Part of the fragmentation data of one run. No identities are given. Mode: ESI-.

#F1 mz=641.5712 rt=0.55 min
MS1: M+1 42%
"mz","I"
"255.232","188"
"283.264","1000"

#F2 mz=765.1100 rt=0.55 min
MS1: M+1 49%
"mz","I"
"283.264","1000"
"284.265","39"
"371.061","500"
"765.111","258"

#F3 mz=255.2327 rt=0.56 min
"mz","I"
"237.223","28"
"255.236","1000"

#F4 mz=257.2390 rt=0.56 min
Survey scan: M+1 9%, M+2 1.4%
"mz","I"
"255.236","1000"
"257.238","111"

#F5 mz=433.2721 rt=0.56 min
"mz","I"
"59.014","121"
"61.989","75"
"78.958","244"
"110.984","555"
"167.012","1000"
"239.236","368"
"265.255","265"
"374.245","41"
"375.227","63"
"401.246","33"
"407.255","733"
"408.265","33"
"415.322","98"
"433.266","645"

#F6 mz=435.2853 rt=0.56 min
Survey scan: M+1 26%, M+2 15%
"mz","I"
"61.992","37"
"78.958","151"
"110.988","283"
"112.983","23"
"167.014","386"
"168.012","18"
"239.231","14"
"255.234","33"
"265.257","43"
"267.231","27"
"267.263","166"
"283.263","14"
"403.261","87"
"407.258","31"
"415.316","14"
"433.237","14"
"433.257","78"
"433.342","14"
"433.354","18"
"435.280","1000"

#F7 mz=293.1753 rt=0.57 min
"mz","I"
"177.091","31"
"192.115","107"
"218.091","36"
"220.146","504"
"221.154","1000"
"236.105","354"

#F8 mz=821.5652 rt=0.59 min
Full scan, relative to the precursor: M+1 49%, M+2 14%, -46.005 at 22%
"mz","I"
"61.990","1000"
"255.230","37"
"281.246","132"
"742.521","33"
"744.548","743"
"745.556","89"
"747.553","56"
"771.566","30"
"818.579","121"
"821.564","504"

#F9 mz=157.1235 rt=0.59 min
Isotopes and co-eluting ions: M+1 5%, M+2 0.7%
"mz","I"
"59.014","1000"
"157.123","333"

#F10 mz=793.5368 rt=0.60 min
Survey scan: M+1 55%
"mz","I"
"61.988","955"
"253.211","57"
"255.234","65"
"716.513","1000"
"717.522","73"
"718.523","31"
"719.529","80"
"743.528","43"
"744.540","35"
"790.521","145"
"793.534","351"

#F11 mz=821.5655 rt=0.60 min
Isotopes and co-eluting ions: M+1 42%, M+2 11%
"mz","I"
"61.988","1000"
"716.521","140"
"744.555","133"
"747.553","37"
"790.525","31"
"793.518","149"

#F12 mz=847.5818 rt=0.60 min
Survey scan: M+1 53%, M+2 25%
"mz","I"
"61.988","1000"
"744.552","80"
"745.553","38"
"747.549","74"
"770.563","116"
"770.583","51"
"771.578","38"
"771.593","48"
"773.581","96"
"793.526","48"
"821.572","509"
"822.539","38"
"847.588","655"

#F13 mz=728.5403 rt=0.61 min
"mz","I"
"168.038","52"
"201.109","155"
"227.199","340"
"228.200","52"
"253.213","280"
"254.218","52"
"255.237","534"
"267.220","155"
"267.234","451"
"279.232","206"
"281.248","751"
"282.248","103"
"309.284","52"
"452.274","52"
"464.324","103"
"465.306","52"
"478.280","52"
"480.298","52"
"688.482","155"
"690.412","103"
"690.489","1000"
"691.468","103"

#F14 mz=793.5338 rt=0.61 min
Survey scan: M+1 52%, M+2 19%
"mz","I"
"61.987","1000"
"716.506","63"
"716.532","85"
"719.522","54"
"743.532","35"
"744.540","35"
"772.557","35"
"779.545","35"
"793.530","348"

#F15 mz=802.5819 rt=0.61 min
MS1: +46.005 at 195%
"mz","I"
"61.988","172"
"61.995","86"
"253.207","43"
"253.225","86"
"281.238","86"
"716.513","172"
"717.522","86"
"718.557","86"
"719.537","129"
"719.563","86"
"728.550","1000"
"729.533","129"
"729.552","86"
"742.536","86"
"743.528","129"
"744.555","129"
"744.575","86"
"772.546","129"
"793.510","848"
"794.528","129"
"794.552","86"
"802.585","285"

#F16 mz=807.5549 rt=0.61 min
"mz","I"
"61.988","1000"
"129.055","123"
"130.057","41"
"255.225","41"
"267.232","41"
"281.264","82"
"303.225","82"
"621.392","41"
"722.499","82"
"728.535","123"
"728.573","82"
"730.478","81"
"730.573","896"
"731.550","164"
"733.558","205"
"744.544","123"
"802.521","82"
"804.489","82"
"804.536","123"
"804.576","259"
"804.612","82"
"805.457","82"

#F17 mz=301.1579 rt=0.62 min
"mz","I"
"42.001","400"
"74.030","1000"
"96.036","200"
"111.053","200"
"154.155","200"
"166.155","200"
"195.183","200"
"223.188","1000"
"255.171","400"
"267.179","400"
"286.142","200"

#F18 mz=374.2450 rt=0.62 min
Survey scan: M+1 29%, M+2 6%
"mz","I"
"61.986","95"
"63.958","48"
"74.025","95"
"111.061","48"
"129.059","95"
"221.163","95"
"223.176","95"
"374.248","1000"

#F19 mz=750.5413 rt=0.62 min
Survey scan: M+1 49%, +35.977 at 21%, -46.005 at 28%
"mz","I"
"61.991","168"
"227.199","126"
"281.243","42"
"285.247","42"
"301.217","84"
"303.245","210"
"304.239","84"
"305.252","126"
"327.233","42"
"328.218","42"
"329.239","126"
"331.251","84"
"418.266","42"
"437.289","42"
"464.306","84"
"509.281","84"
"674.499","84"
"676.460","126"
"676.482","126"
"676.504","209"
"748.525","1000"
"750.533","874"

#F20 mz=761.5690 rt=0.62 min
"mz","I"
"327.236","36"
"676.493","36"
"687.550","1000"
"688.497","92"
"688.530","48"
"748.510","70"
"750.479","36"
"750.529","100"

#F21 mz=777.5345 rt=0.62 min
"mz","I"
"61.988","146"
"327.233","59"
"329.254","59"
"687.476","57"
"687.546","1000"
"688.464","59"
"688.497","88"
"688.526","59"
"688.541","88"
"700.509","59"
"702.523","59"
"703.495","116"
"703.544","293"
"704.505","59"
"704.535","59"
"716.525","59"
"750.529","117"
"750.556","59"
"761.502","59"
"761.533","59"
"761.571","88"
"762.499","88"

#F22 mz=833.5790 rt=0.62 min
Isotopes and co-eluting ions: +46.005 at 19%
"mz","I"
"61.988","553"
"129.059","691"
"253.213","138"
"255.223","138"
"687.550","1000"
"688.545","276"
"702.526","276"
"703.484","276"
"703.510","276"
"703.536","780"
"703.573","276"
"704.517","553"
"746.493","276"
"747.480","276"
"748.506","276"
"748.537","276"
"750.529","276"
"759.564","415"
"759.583","553"
"777.557","553"
"777.580","415"
"833.586","549"

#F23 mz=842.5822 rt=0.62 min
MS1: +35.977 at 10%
"mz","I"
"59.010","39"
"61.992","156"
"82.952","212"
"84.947","39"
"110.976","117"
"124.987","39"
"129.052","39"
"279.239","117"
"281.248","39"
"305.235","39"
"329.242","39"
"687.531","78"
"759.568","156"
"759.595","78"
"768.552","1000"
"769.561","78"
"792.541","78"
"833.505","194"
"833.569","117"
"833.606","78"
"833.647","78"
"834.596","78"

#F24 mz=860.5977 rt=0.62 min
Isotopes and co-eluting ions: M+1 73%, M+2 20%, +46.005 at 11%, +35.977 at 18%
"mz","I"
"61.987","105"
"129.055","1000"
"281.243","52"
"687.535","52"
"688.478","52"
"688.549","105"
"688.563","52"
"716.513","105"
"716.543","105"
"717.518","52"
"766.527","105"
"768.556","833"
"768.610","104"
"769.526","52"
"775.556","105"
"786.571","105"
"833.484","105"
"842.457","105"
"842.490","105"
"842.531","157"
"842.567","105"
"842.645","157"

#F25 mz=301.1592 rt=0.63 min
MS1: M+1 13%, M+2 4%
"mz","I"
"74.028","1000"
"111.047","115"
"111.061","231"
"152.140","115"
"166.156","231"
"223.173","346"
"248.985","115"
"255.167","231"
"301.156","115"

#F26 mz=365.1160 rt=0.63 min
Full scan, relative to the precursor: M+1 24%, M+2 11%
"mz","I"
"42.000","48"
"59.018","144"
"61.988","96"
"80.048","96"
"91.053","144"
"91.061","144"
"109.073","144"
"114.039","258"
"117.031","96"
"137.076","144"
"149.036","96"
"149.062","309"
"154.072","96"
"156.073","96"
"169.096","1000"
"174.062","601"
"211.126","144"
"223.180","144"
"255.108","388"
"255.122","316"
"283.264","659"
"287.151","96"

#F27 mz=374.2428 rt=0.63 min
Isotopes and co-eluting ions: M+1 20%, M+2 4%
"mz","I"
"59.010","250"
"61.991","500"
"79.957","250"
"83.048","250"
"114.016","250"
"114.036","500"
"117.031","500"
"132.009","250"
"146.963","500"
"149.057","250"
"159.995","250"
"169.105","1000"
"171.083","250"
"211.122","250"
"221.146","250"
"255.111","750"
"283.273","1000"
"287.146","750"
"289.180","250"

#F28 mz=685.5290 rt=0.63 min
"mz","I"
"61.992","49"
"78.955","16"
"168.036","33"
"253.215","16"
"279.225","16"
"287.136","49"
"428.276","33"
"685.520","1000"

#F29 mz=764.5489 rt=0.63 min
"mz","I"
"61.988","634"
"303.237","56"
"687.534","1000"
"688.559","112"
"690.500","130"
"764.556","817"

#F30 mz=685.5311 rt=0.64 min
"mz","I"
"59.014","43"
"59.020","21"
"61.991","11"
"78.959","21"
"168.049","43"
"253.211","11"
"351.264","11"
"614.438","11"
"683.366","11"
"685.524","1000"

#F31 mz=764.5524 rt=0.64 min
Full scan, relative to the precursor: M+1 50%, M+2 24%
"mz","I"
"61.988","633"
"303.232","37"
"687.542","1000"
"688.548","63"
"690.511","55"
"690.552","49"
"744.559","31"
"761.582","39"
"764.548","824"

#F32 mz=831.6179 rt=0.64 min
"mz","I"
"61.991","38"
"129.055","1000"
"281.248","120"
"659.508","107"
"687.531","656"
"688.541","56"
"745.491","38"
"746.500","38"
"757.543","75"
"757.563","38"
"757.586","75"
"757.613","38"
"758.561","38"
"764.501","56"
"764.552","242"
"765.551","56"
"770.594","380"
"771.557","56"
"831.610","862"

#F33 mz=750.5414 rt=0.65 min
"mz","I"
"61.988","286"
"255.225","57"
"281.247","115"
"281.266","57"
"283.254","172"
"303.237","172"
"327.222","286"
"331.261","115"
"436.266","172"
"436.286","115"
"673.517","396"
"673.561","115"
"676.499","172"
"676.525","286"
"700.519","115"
"716.531","115"
"742.535","484"
"742.588","115"
"746.495","907"
"746.522","574"
"746.580","171"
"750.547","1000"

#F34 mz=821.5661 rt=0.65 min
"mz","I"
"61.988","1000"
"119.946","40"
"146.971","80"
"255.241","60"
"281.247","80"
"673.458","40"
"674.542","40"
"716.512","80"
"742.206","40"
"742.535","60"
"744.546","999"
"745.528","40"
"745.563","60"
"746.518","40"
"747.536","60"
"747.559","117"
"771.561","80"
"790.512","60"
"818.573","80"
"818.605","237"
"819.578","60"
"821.567","542"

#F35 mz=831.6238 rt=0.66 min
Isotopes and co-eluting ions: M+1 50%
"mz","I"
"61.991","111"
"129.057","649"
"141.014","28"
"659.486","84"
"659.507","84"
"673.484","56"
"687.537","491"
"688.529","56"
"716.505","56"
"744.546","212"
"744.596","83"
"745.547","56"
"757.554","111"
"758.560","56"
"770.558","111"
"771.557","56"
"818.573","56"
"818.589","84"
"821.559","381"
"822.542","56"
"822.578","84"
"831.630","1000"

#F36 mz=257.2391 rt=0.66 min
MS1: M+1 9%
"mz","I"
"44.998","200"
"59.015","200"
"61.988","200"
"68.996","200"
"79.955","200"
"134.004","200"
"203.837","200"
"257.236","1000"

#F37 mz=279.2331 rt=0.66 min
"mz","I"
"61.988","113"
"79.956","113"
"80.965","113"
"93.034","113"
"96.959","225"
"257.242","225"
"279.229","1000"

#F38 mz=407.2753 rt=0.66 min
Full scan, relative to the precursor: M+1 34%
"mz","I"
"61.989","159"
"78.951","40"
"79.956","40"
"110.982","119"
"129.058","1000"
"167.012","159"
"239.225","40"
"255.232","119"
"255.243","40"
"279.215","40"
"281.245","198"
"325.164","40"
"325.182","40"

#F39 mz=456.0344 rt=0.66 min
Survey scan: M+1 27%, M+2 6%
"mz","I"
"156.996","45"
"371.055","1000"
"372.060","45"

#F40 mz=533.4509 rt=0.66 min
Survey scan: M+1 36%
"mz","I"
"156.989","31"
"255.234","921"
"256.232","31"
"371.049","511"
"372.062","31"
"375.025","31"
"456.022","31"
"533.444","1000"

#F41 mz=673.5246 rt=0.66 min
"mz","I"
"78.956","40"
"152.997","40"
"168.047","79"
"253.220","40"
"255.229","405"
"371.047","79"
"371.066","79"
"391.227","40"
"533.441","562"
"534.454","40"
"673.517","1000"

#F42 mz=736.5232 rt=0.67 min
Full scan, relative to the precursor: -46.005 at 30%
"mz","I"
"61.987","967"
"214.028","77"
"227.194","77"
"255.220","77"
"281.243","77"
"303.227","154"
"452.282","77"
"533.451","231"
"588.408","77"
"659.457","77"
"659.504","308"
"660.507","77"
"662.433","77"
"662.477","231"
"662.509","77"
"662.535","154"
"673.524","974"
"674.531","231"
"685.531","154"
"686.539","231"
"687.519","597"
"736.513","1000"

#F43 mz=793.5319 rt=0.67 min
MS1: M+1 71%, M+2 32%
"mz","I"
"61.989","1000"
"227.200","38"
"253.209","38"
"255.236","115"
"282.240","38"
"533.431","38"
"645.448","38"
"659.471","38"
"659.504","115"
"662.513","76"
"673.524","115"
"686.499","76"
"687.530","153"
"716.508","115"
"719.520","115"
"719.551","76"
"736.520","190"
"737.520","76"
"743.523","76"
"744.527","76"
"744.550","76"
"793.541","334"

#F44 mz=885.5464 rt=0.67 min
"mz","I"
"61.988","55"
"129.050","28"
"146.964","28"
"180.024","28"
"659.507","28"
"673.491","28"
"687.526","28"
"716.505","55"
"736.532","83"
"737.501","28"
"743.550","55"
"744.512","28"
"744.539","28"
"793.517","110"
"793.560","83"
"793.580","110"
"794.515","28"
"882.735","28"
"882.769","28"
"885.539","1000"

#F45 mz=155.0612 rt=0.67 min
"mz","I"
"59.014","1000"
"76.971","110"
"92.025","66"

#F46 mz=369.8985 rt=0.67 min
"mz","I"
"59.016","200"
"61.986","400"
"79.956","200"
"93.034","1000"
"114.935","600"
"114.941","200"
"155.987","600"
"156.993","800"
"277.018","400"
"284.265","400"
"368.351","200"

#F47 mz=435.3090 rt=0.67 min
"mz","I"
"59.017","64"
"61.991","129"
"79.956","64"
"80.972","129"
"93.030","64"
"129.055","401"
"132.993","64"
"146.970","129"
"152.999","129"
"156.988","64"
"157.121","686"
"253.204","64"
"255.232","1000"
"256.232","64"
"265.145","64"
"283.247","64"
"283.271","64"
"371.037","64"
"371.066","129"
"375.029","129"
"375.244","64"
"389.348","129"

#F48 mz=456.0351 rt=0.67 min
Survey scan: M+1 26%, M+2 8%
"mz","I"
"371.056","1000"

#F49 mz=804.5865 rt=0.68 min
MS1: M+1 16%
"mz","I"
"61.990","145"
"283.247","73"
"303.235","145"
"533.448","73"
"660.512","73"
"660.534","73"
"687.539","1000"
"687.561","362"
"688.497","145"
"688.552","419"
"730.509","218"
"730.528","289"
"730.551","554"
"730.581","289"
"731.557","73"
"737.468","73"
"737.533","145"
"738.487","73"
"738.533","145"
"744.536","73"
"744.563","73"
"804.584","145"

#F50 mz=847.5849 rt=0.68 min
"mz","I"
"61.988","1000"
"660.534","161"
"687.531","485"
"688.530","323"
"730.520","485"
"730.585","485"
"744.563","161"
"754.523","161"
"754.546","161"
"773.558","161"
"804.497","323"
"804.540","161"
"847.596","323"

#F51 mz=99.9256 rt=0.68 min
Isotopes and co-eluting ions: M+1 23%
"mz","I"
"42.000","1000"

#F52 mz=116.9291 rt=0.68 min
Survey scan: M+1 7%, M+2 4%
"mz","I"
"99.926","1000"
"116.928","43"

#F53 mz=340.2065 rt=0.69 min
"mz","I"
"61.988","178"
"256.234","41"
"283.266","1000"
"340.203","166"

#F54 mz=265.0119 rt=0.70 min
"mz","I"
"61.992","395"
"68.996","73"
"72.080","36"
"79.957","216"
"96.959","1000"
"112.981","36"
"116.071","73"
"129.051","36"
"150.033","36"
"180.031","415"
"180.043","90"
"227.203","36"

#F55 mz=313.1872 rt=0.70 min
"mz","I"
"61.986","108"
"74.993","108"
"91.023","215"
"155.062","108"
"157.120","108"
"183.006","108"
"186.015","108"
"198.034","108"
"238.068","108"
"240.067","215"
"253.213","108"
"255.232","215"
"281.069","215"
"311.172","1000"
"311.291","323"
"311.301","539"
"313.186","108"

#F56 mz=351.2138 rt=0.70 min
"mz","I"
"59.013","39"
"157.125","112"
"255.232","1000"
"266.146","59"
"287.070","39"
"337.211","79"
"337.301","39"

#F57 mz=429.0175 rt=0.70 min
"mz","I"
"59.013","31"
"61.985","31"
"79.960","62"
"93.028","31"
"100.933","31"
"116.926","31"
"156.993","93"
"157.121","31"
"171.132","31"
"220.153","62"
"221.148","31"
"255.236","273"
"271.072","62"
"272.084","31"
"277.010","31"
"287.074","31"
"351.030","62"
"351.257","31"
"371.053","1000"
"372.071","62"
"375.031","124"

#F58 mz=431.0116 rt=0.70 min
"mz","I"
"59.016","194"
"129.052","48"
"156.989","48"
"283.261","97"
"353.047","48"
"371.017","48"
"371.055","1000"
"372.049","48"
"373.053","146"
"373.069","48"
"375.018","97"
"375.037","97"
"429.074","48"
"429.108","48"

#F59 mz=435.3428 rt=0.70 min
"mz","I"
"61.983","43"
"68.994","43"
"79.958","43"
"129.054","500"
"132.994","43"
"146.961","85"
"157.044","43"
"157.123","858"
"255.234","1000"
"256.232","85"
"256.241","43"
"283.268","85"
"351.030","43"
"371.050","128"
"371.072","85"
"374.985","43"
"375.026","85"
"375.249","213"
"435.342","170"

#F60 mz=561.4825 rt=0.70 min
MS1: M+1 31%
"mz","I"
"61.991","34"
"129.052","136"
"156.033","34"
"157.120","136"
"255.232","1000"
"283.257","311"
"284.258","34"
"371.053","102"
"371.063","34"
"375.012","34"
"435.319","34"
"435.337","102"
"435.354","34"
"436.228","34"
"561.484","733"

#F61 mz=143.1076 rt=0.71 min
"mz","I"
"68.968","1000"

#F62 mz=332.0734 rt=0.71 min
"mz","I"
"59.013","86"
"61.990","257"
"72.085","86"
"79.957","171"
"116.068","171"
"129.054","86"
"146.051","86"
"146.968","86"
"176.068","86"
"180.028","171"
"256.241","1000"
"268.098","86"

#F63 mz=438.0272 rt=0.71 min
"mz","I"
"61.988","32"
"79.955","32"
"93.034","32"
"124.003","32"
"146.973","63"
"322.267","32"
"353.044","797"
"353.195","32"
"354.046","63"
"375.020","126"
"375.039","32"
"388.251","1000"
"389.251","32"

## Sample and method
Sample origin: Homo sapiens
Instrument: ABI Sciex 6600 TripleTOF
Material: Cultured cells
Genotype: wild type
Strain: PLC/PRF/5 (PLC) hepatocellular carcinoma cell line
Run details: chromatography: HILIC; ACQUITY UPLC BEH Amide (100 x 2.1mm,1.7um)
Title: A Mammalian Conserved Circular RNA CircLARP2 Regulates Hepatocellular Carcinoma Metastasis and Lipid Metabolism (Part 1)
